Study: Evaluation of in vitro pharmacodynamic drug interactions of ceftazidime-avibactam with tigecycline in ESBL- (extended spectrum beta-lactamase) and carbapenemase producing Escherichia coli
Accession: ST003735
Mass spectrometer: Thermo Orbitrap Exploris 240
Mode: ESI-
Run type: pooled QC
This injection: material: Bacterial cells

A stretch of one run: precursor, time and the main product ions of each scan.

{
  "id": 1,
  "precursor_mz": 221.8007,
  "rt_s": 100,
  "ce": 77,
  "productMz": [123.902, 221.800],
  "I": [100.0, 14.0]
}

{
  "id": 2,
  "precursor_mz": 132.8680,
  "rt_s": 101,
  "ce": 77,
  "productMz": [41.015, 65.015, 106.042, 132.868],
  "I": [0.5, 0.6, 0.6, 100.0]
}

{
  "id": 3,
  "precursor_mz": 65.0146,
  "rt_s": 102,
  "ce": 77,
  "productMz": [64.007, 65.015],
  "I": [3.6, 100.0]
}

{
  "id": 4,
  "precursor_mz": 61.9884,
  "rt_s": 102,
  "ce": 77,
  "productMz": [45.994, 61.988],
  "I": [8.9, 100.0]
}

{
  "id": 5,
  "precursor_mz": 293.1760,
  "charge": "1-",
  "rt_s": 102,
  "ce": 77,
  "productMz": [71.014, 96.960, 192.116, 220.147, 220.175, 221.155, 236.106, 293.179],
  "I": [5.6, 5.2, 6.9, 58.0, 3.3, 100.0, 58.5, 6.1]
}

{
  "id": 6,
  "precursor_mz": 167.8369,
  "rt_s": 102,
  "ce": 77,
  "productMz": [132.868, 167.837],
  "I": [100.0, 15.9]
}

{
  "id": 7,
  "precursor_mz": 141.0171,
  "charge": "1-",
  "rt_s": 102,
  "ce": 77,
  "productMz": [59.014],
  "I": [100.0]
}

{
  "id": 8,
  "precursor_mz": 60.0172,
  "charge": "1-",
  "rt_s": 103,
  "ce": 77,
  "productMz": [59.986, 60.017],
  "I": [0.7, 100.0]
}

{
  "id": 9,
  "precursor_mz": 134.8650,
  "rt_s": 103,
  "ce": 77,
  "productMz": [99.926, 134.866],
  "I": [2.5, 100.0]
}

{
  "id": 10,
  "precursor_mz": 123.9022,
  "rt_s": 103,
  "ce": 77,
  "productMz": [41.015, 66.010, 82.041, 123.902],
  "I": [11.2, 2.3, 11.1, 100.0]
}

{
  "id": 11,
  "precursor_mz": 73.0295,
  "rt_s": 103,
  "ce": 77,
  "productMz": [73.030],
  "I": [100.0]
}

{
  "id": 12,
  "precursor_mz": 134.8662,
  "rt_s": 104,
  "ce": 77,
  "productMz": [95.044, 99.926, 134.866],
  "I": [0.5, 1.9, 100.0]
}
